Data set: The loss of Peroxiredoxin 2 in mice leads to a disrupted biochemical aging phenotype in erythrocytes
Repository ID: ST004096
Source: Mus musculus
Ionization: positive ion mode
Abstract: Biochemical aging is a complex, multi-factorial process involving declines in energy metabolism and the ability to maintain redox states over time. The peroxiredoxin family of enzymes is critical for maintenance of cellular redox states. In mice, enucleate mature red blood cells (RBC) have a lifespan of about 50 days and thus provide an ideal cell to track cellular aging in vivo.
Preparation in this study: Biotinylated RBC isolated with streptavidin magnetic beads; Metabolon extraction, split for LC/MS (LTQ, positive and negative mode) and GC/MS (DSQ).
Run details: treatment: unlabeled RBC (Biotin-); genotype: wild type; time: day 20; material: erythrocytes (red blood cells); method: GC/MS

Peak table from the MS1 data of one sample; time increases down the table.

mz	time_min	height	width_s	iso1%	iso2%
194.2	14.16	6.8e4	2	-	-
342.1	14.17	1.1e5	3	-	-
266.6	14.17	8.7e4	3	-	-
343.0	14.17	1.2e5	7	-	-
55.2	14.17	7.7e4	3	-	-
146.1	14.18	6.7e4	5	-	-
429.5	14.19	9.6e4	1	-	-
356.3	14.20	8.0e4	2	-	-
219.4	14.20	6.5e4	2	-	-
177.1	14.20	9.1e4	3	-	-
266.8	14.21	9.5e4	2	-	-
146.7	14.22	2.8e5	3	-	-
95.5	14.22	1.1e5	2	-	-
59.3	14.22	8.3e4	1	-	-
145.4	14.22	6.5e4	2	-	-
266.0	14.22	6.5e4	2	-	-
265.1	14.25	1.4e5	2	-	-
149.1	14.25	1.2e5	4	-	-
128.9	14.25	7.1e4	4	-	-
342.1	14.26	1.4e5	5	-	-
77.1	14.26	8.4e4	4	-	-
249.1	14.26	7.5e4	5	-	-
300.2	14.26	7.0e4	2	-	-
268.1	14.26	6.9e4	3	-	-
280.3	14.27	9.0e4	4	-	-
192.2	14.27	1.1e5	3	-	-
279.8	14.27	7.9e4	3	-	-
71.8	14.27	6.7e4	2	-	-
119.1	14.28	8.4e4	8	-	-
342.4	14.29	9.3e4	2	-	-
190.2	14.29	7.5e4	2	-	-
206.0	14.29	2.5e5	3	-	-
95.4	14.29	6.6e4	2	-	-
75.3	14.30	1.9e5	2	-	-
132.3	14.30	8.6e4	4	-	-
96.2	14.30	8.2e4	2	-	-
415.2	14.31	1.1e5	2	-	-
72.3	14.31	1.6e5	2	-	-
146.1	14.31	6.5e4	3	-	-
76.9	14.32	7.5e4	2	-	-
429.5	14.32	7.5e4	3	-	-
203.1	14.32	6.5e4	2	-	-
237.3	14.32	6.9e4	1	-	-
328.1	14.33	6.9e4	8	-	-
299.2	14.33	1.5e5	1	-	-
265.5	14.33	7.7e4	2	-	-
401.2	14.34	6.6e4	3	-	-
190.3	14.34	8.1e4	2	-	-
295.0	14.34	7.3e4	1	-	-
205.5	14.35	1.5e5	3	-	-
269.1	14.35	8.1e4	1	-	-
415.0	14.35	7.6e4	1	-	-
342.8	14.35	7.5e4	3	-	-
210.2	14.35	6.6e4	12	-	-
131.2	14.36	9.7e4	4	-	-
194.1	14.36	6.6e4	4	-	-
326.0	14.36	1.1e5	2	-	-
129.2	14.36	7.5e4	2	-	-
329.0	14.36	7.0e4	3	-	-
202.8	14.36	6.5e4	1	-	-
148.1	14.37	1.2e5	3	-	-
197.2	14.37	8.6e4	2	-	-
134.1	14.37	8.5e4	4	-	-
280.3	14.37	1.7e5	5	-	-
117.1	14.37	8.9e4	5	-	-
95.0	14.38	8.8e4	1	-	-
313.2	14.39	7.1e4	1	-	-
315.2	14.40	8.6e4	1	34	-
179.2	14.40	8.1e4	4	22	-
204.3	14.41	7.2e4	9	-	-
81.2	14.42	6.5e4	3	-	-
428.7	14.42	6.4e4	2	-	-
72.0	14.42	9.6e4	2	-	-
415.2	14.42	9.1e4	3	-	-
69.2	14.42	7.2e4	1	-	-
268.1	14.42	6.4e4	9	-	-
398.9	14.43	6.7e4	2	-	-
340.3	14.43	8.0e4	3	-	-
96.6	14.43	6.9e4	5	-	-
328.3	14.44	7.6e4	1	-	-
251.2	14.44	9.9e4	1	-	-
133.8	14.45	8.2e4	2	-	-
72.3	14.46	1.5e5	2	-	-
119.1	14.46	9.2e4	4	-	-
295.2	14.46	7.1e4	2	-	-
269.2	14.46	7.1e4	2	-	-
135.3	14.47	6.6e4	3	-	-
97.0	14.47	1.0e5	2	-	-
222.0	14.47	6.7e4	1	-	-
146.7	14.47	2.5e5	2	-	-
96.0	14.47	2.3e5	10	-	-
55.2	14.47	7.1e4	2	-	-
146.0	14.48	1.3e5	1	-	-
340.3	14.48	9.1e4	2	-	-
95.2	14.49	8.7e4	2	-	-
195.1	14.49	7.7e4	3	-	-
265.0	14.49	1.6e5	5	-	-
343.4	14.49	7.6e4	2	-	-
428.4	14.49	6.5e4	2	-	-
253.1	14.50	8.4e4	2	-	-
132.4	14.51	9.5e4	4	-	-
129.2	14.51	7.6e4	2	-	-
222.2	14.52	6.9e4	3	-	-
299.2	14.53	9.6e4	1	-	-
430.1	14.53	7.6e4	4	-	-
205.6	14.53	1.5e5	3	-	-
146.5	14.53	1.4e5	2	-	-
203.8	14.53	6.9e4	5	-	-
279.9	14.54	8.5e4	1	-	-
58.7	14.54	8.4e4	1	-	-
327.9	14.54	6.7e4	3	-	-
344.1	14.54	6.5e4	2	-	-
103.0	14.54	7.8e4	3	-	-
326.0	14.54	8.3e4	4	-	-
356.1	14.54	6.7e4	4	-	-
429.1	14.55	1.8e5	10	-	-
414.8	14.56	1.0e5	1	-	-
299.2	14.56	9.6e4	2	-	-
117.0	14.56	7.2e4	4	-	-
72.3	14.56	2.5e5	4	-	-
194.1	14.56	8.5e4	2	-	-
197.2	14.57	7.9e4	2	-	-
280.7	14.59	3.0e5	2	-	-
205.9	14.59	2.1e5	3	-	-
401.0	14.59	6.9e4	1	-	-
55.1	14.59	7.9e4	3	-	-
146.7	14.60	2.6e5	2	-	-
93.1	14.60	7.9e4	1	-	-
57.1	14.60	7.0e4	1	-	-
178.2	14.61	7.1e4	2	-	-
133.1	14.61	2.2e5	7	-	-
266.1	14.62	6.9e4	3	-	-
77.2	14.62	7.0e4	3	-	-
129.1	14.62	7.0e4	1	-	-
326.0	14.63	9.2e4	4	-	-
203.0	14.63	6.4e4	4	-	-
342.3	14.64	1.4e5	2	-	-
189.8	14.64	7.0e4	2	-	-
89.2	14.65	6.9e4	3	-	-
431.1	14.65	6.8e4	2	-	-
399.1	14.65	6.6e4	4	-	-
119.3	14.65	2.5e5	1	17	-
293.4	14.65	7.3e4	3	-	-
177.2	14.66	2.0e5	2	21	-
134.1	14.66	1.6e5	1	-	-
103.1	14.66	1.4e5	1	-	-
71.1	14.66	8.4e4	3	-	-
217.1	14.66	7.7e4	1	-	-
116.1	14.66	6.5e4	1	-	-
132.4	14.66	1.1e5	2	-	-
176.2	14.66	7.1e4	2	-	-
146.0	14.66	6.5e4	2	-	-
299.3	14.67	7.6e4	2	-	-
203.5	14.67	6.8e4	3	-	-
192.1	14.67	1.1e5	3	-	-
96.6	14.68	8.0e4	2	-	-
339.3	14.69	6.8e4	4	-	-
429.1	14.69	1.9e5	1	-	-
129.2	14.69	8.1e4	3	-	-
372.5	14.71	2.7e5	2	-	-
357.8	14.71	1.8e5	1	-	-
357.0	14.71	1.5e5	2	-	-
263.4	14.71	9.9e4	2	-	-
317.2	14.71	7.5e4	3	-	-
449.5	14.72	3.0e5	2	-	-
262.3	14.72	2.7e5	2	-	-
343.2	14.72	2.6e5	3	-	-
86.2	14.72	2.5e5	2	-	-
114.1	14.72	2.4e5	2	-	-
222.2	14.72	1.9e5	2	-	-
450.5	14.72	1.5e5	2	27	-
371.3	14.72	9.3e4	2	-	-
431.2	14.72	7.5e4	4	-	-
462.7	14.72	7.0e4	1	-	-
278.8	14.72	6.6e4	3	-	-
371.7	14.72	2.2e5	2	-	-
140.2	14.72	2.1e5	2	-	-
231.5	14.72	1.7e5	3	-	-
211.7	14.72	1.0e5	2	-	-
346.2	14.72	8.4e4	2	-	-
272.5	14.72	8.3e4	2	-	-
447.6	14.72	7.5e4	2	-	-
315.5	14.72	7.5e4	1	-	-
457.2	14.72	2.5e5	1	-	-
180.2	14.72	2.3e5	2	-	-
154.1	14.72	2.2e5	2	-	-
356.2	14.72	1.8e5	2	-	-
54.4	14.72	1.8e5	2	-	-
272.3	14.72	1.6e5	2	-	-
344.4	14.72	1.3e5	2	-	-
300.5	14.72	1.2e5	2	-	-
251.1	14.72	9.6e4	6	-	-
295.2	14.72	8.6e4	3	-	-
62.0	14.72	8.4e4	2	-	-
443.9	14.72	7.1e4	2	-	-
278.5	14.72	6.8e4	3	-	-
302.3	14.73	3.1e5	2	34	20
339.2	14.73	3.1e5	2	-	-
198.2	14.73	3.0e5	1	-	-
365.4	14.73	2.8e5	1	-	-
90.0	14.73	2.8e5	2	-	-
194.3	14.73	2.8e5	2	-	-
54.0	14.73	2.8e5	1	-	-
232.3	14.73	2.7e5	2	-	-
168.2	14.73	2.6e5	2	-	-
351.4	14.73	2.4e5	2	-	-
211.2	14.73	2.4e5	2	-	-
311.2	14.73	2.4e5	1	-	-
253.2	14.73	2.4e5	2	-	-
231.2	14.73	2.4e5	2	-	-
287.2	14.73	2.2e5	1	-	-
280.5	14.73	2.2e5	2	-	-
299.2	14.73	2.2e5	1	-	-
324.3	14.73	2.0e5	2	-	-
230.3	14.73	2.0e5	2	-	-
300.2	14.73	1.9e5	2	-	-
65.1	14.73	1.9e5	2	-	-
363.8	14.73	1.9e5	1	-	-
284.2	14.73	1.7e5	2	-	-
250.4	14.73	1.7e5	1	-	-
225.1	14.73	1.7e5	1	-	-
288.3	14.73	1.7e5	1	-	-
60.1	14.73	1.6e5	2	-	-
456.2	14.73	1.5e5	1	-	-
289.3	14.73	1.5e5	1	-	-
364.7	14.73	1.5e5	2	-	-
285.4	14.73	1.4e5	2	-	-
315.2	14.73	1.4e5	2	-	-
345.4	14.73	1.3e5	2	-	-
316.3	14.73	1.2e5	2	-	-
87.1	14.73	1.2e5	2	-	-
312.4	14.73	1.2e5	2	-	-
349.4	14.73	1.1e5	2	-	-
286.2	14.73	1.1e5	2	-	-
348.6	14.73	1.1e5	2	-	-
442.4	14.73	1.0e5	2	-	-
88.0	14.73	1.0e5	2	-	-
416.3	14.73	9.9e4	1	-	-
65.9	14.73	8.6e4	2	-	-
401.1	14.73	8.4e4	3	-	-
310.7	14.73	8.1e4	1	-	-
455.5	14.73	8.0e4	1	-	-
237.2	14.73	7.8e4	1	-	-
439.6	14.73	7.4e4	1	-	-
252.3	14.73	7.3e4	3	-	-
454.2	14.73	6.9e4	1	-	-
453.4	14.73	6.6e4	2	-	-
457.5	14.73	3.2e5	2	-	-
241.2	14.73	3.1e5	1	-	-
182.1	14.73	3.0e5	1	-	-
366.3	14.73	3.0e5	2	-	-
184.2	14.73	2.9e5	1	-	-
314.2	14.73	2.9e5	2	-	-
254.4	14.73	2.5e5	2	-	-
342.1	14.73	2.5e5	4	-	-
170.4	14.73	2.2e5	2	-	-
271.3	14.73	2.1e5	1	-	-
239.1	14.73	2.0e5	2	-	-
243.1	14.73	1.9e5	1	-	-
258.1	14.73	1.8e5	1	-	-
240.4	14.73	1.7e5	1	-	-
242.3	14.73	1.6e5	2	-	-
251.3	14.73	1.5e5	3	-	-
226.2	14.73	1.4e5	2	-	-
269.2	14.73	1.3e5	1	-	-
323.6	14.73	1.3e5	2	-	-
264.7	14.73	1.3e5	1	-	-
350.4	14.73	1.2e5	1	-	-
297.2	14.73	1.2e5	1	-	-
362.6	14.73	1.2e5	2	-	-
223.2	14.73	1.1e5	1	-	-
319.6	14.73	1.0e5	1	-	-
322.8	14.73	9.7e4	1	-	-
441.4	14.73	9.1e4	1	-	-
298.3	14.73	8.6e4	1	-	-
322.1	14.73	8.3e4	1	-	-
285.1	14.73	8.3e4	2	-	-
239.8	14.73	7.6e4	2	-	-
252.0	14.73	6.8e4	2	-	-
236.2	14.73	6.8e4	2	-	-
224.2	14.73	6.5e4	2	-	-
210.0	14.74	1.5e5	3	-	-
350.0	14.74	7.8e4	2	-	-
330.2	14.75	1.3e5	2	-	-
279.9	14.75	1.2e5	5	-	-
96.7	14.75	1.4e5	1	-	-
220.5	14.75	8.8e4	1	-	-
195.0	14.76	7.5e4	4	-	-
402.0	14.76	7.5e4	3	-	-
238.5	14.76	7.3e4	1	-	-
314.5	14.76	6.5e4	1	-	-
146.0	14.77	1.4e5	2	-	-
328.7	14.77	1.3e5	1	-	-
327.9	14.77	9.1e4	4	-	-
203.6	14.77	8.7e4	1	-	-
264.9	14.78	8.7e4	3	-	-
279.3	14.78	7.5e4	5	-	-
356.1	14.79	8.1e4	2	-	-
353.1	14.79	7.0e4	1	-	-
203.0	14.79	6.9e4	2	-	-
248.9	14.80	1.4e5	3	-	-
142.9	14.81	6.5e4	2	-	-
190.1	14.81	9.1e4	2	-	-
209.9	14.81	6.7e4	3	-	-
220.7	14.82	1.0e5	2	-	-
125.1	14.82	7.0e4	1	-	-
415.1	14.82	8.8e4	4	-	-
285.2	14.82	6.5e4	1	-	-
80.8	14.83	7.4e4	1	-	-
293.2	14.83	6.7e4	2	23	-
279.3	14.84	1.3e5	2	-	-
268.1	14.84	9.3e4	2	-	-
203.3	14.84	9.2e4	1	-	-
324.9	14.84	1.6e5	3	-	-
266.3	14.84	9.4e4	3	-	-
195.1	14.85	8.2e4	2	-	-
399.1	14.85	6.6e4	1	-	-
97.3	14.85	7.1e4	1	-	-
190.3	14.86	1.2e5	2	-	-
145.7	14.86	1.0e5	2	-	-
265.1	14.86	1.4e5	8	-	-
116.6	14.86	7.0e4	2	-	-
134.8	14.87	1.1e5	1	-	-
191.8	14.87	9.0e4	2	-	-
415.1	14.87	8.1e4	1	-	-
204.2	14.88	8.9e4	2	-	-
415.4	14.88	8.5e4	2	-	-
165.2	14.88	7.7e4	1	-	-
72.1	14.89	1.7e5	4	-	-
69.0	14.89	8.2e4	2	-	-
70.9	14.89	6.7e4	3	-	-
91.0	14.89	6.6e4	1	-	-
354.7	14.89	8.4e4	1	-	-
220.6	14.90	9.6e4	3	-	-
105.2	14.90	9.4e4	2	-	-
194.2	14.90	8.8e4	3	-	-
430.2	14.90	7.1e4	1	-	-
329.1	14.90	8.8e4	1	-	-
77.1	14.91	8.2e4	3	-	-
196.8	14.91	7.4e4	3	-	-
339.8	14.91	7.3e4	2	-	-
236.4	14.91	6.6e4	1	-	-
251.1	14.91	1.1e5	5	23	-
178.0	14.91	7.4e4	4	-	-
340.3	14.92	1.5e5	7	-	-
205.9	14.92	2.3e5	4	-	-
324.2	14.92	6.7e4	3	-	-
179.2	14.93	8.3e4	2	-	-
328.0	14.93	8.5e4	3	-	-
219.1	14.93	7.3e4	1	-	-
146.2	14.93	1.1e5	3	-	-
91.0	14.93	6.7e4	1	-	-
163.2	14.93	6.6e4	3	-	-
343.1	14.94	1.5e5	4	-	-
280.5	14.94	1.9e5	2	-	-
132.6	14.94	1.4e5	3	-	-
55.1	14.94	9.5e4	3	-	-
429.9	14.94	8.6e4	3	-	-
415.1	14.95	1.2e5	4	-	-
195.1	14.95	7.1e4	7	-	-
279.8	14.96	1.2e5	4	-	-
194.3	14.96	7.1e4	2	-	-
190.5	14.96	1.3e5	1	-	-
88.9	14.97	7.5e4	1	-	-
329.1	14.97	7.2e4	1	-	-
269.2	14.97	6.4e4	5	-	-
165.2	14.98	7.6e4	1	-	-
190.1	14.98	6.7e4	2	-	-
268.2	14.98	1.4e5	1	-	-
294.9	14.98	7.2e4	2	-	-
56.1	14.98	6.8e4	2	-	-
205.5	14.99	2.4e5	2	-	-
430.3	14.99	1.1e5	1	-	-
279.2	14.99	9.1e4	2	-	-
57.1	14.99	6.6e4	4	-	-
148.1	15.00	1.5e5	9	-	-
134.7	15.00	7.2e4	3	-	-
129.1	15.00	1.3e5	1	-	-
131.1	15.00	9.2e4	5	-	-
121.1	15.00	8.2e4	3	-	-
239.3	15.00	6.4e4	1	-	-
59.1	15.00	1.1e5	3	-	-
145.0	15.00	8.3e4	3	-	-
192.9	15.01	2.1e5	2	-	-
132.2	15.01	8.8e4	3	-	-
210.1	15.01	8.4e4	4	-	-
329.1	15.01	7.2e4	3	-	-
177.1	15.01	1.2e5	5	-	-
269.1	15.01	8.7e4	4	-	-
71.1	15.01	7.3e4	2	-	-
295.2	15.02	6.8e4	2	-	-
266.0	15.02	8.7e4	4	-	-
72.1	15.03	1.9e5	3	-	-
385.1	15.03	6.5e4	2	-	-
130.5	15.03	6.5e4	2	-	-
89.0	15.03	7.5e4	2	-	-
223.1	15.03	7.0e4	1	-	-
95.2	15.04	9.4e4	3	-	-
284.0	15.04	8.4e4	2	-	-
165.2	15.04	7.7e4	3	-	-
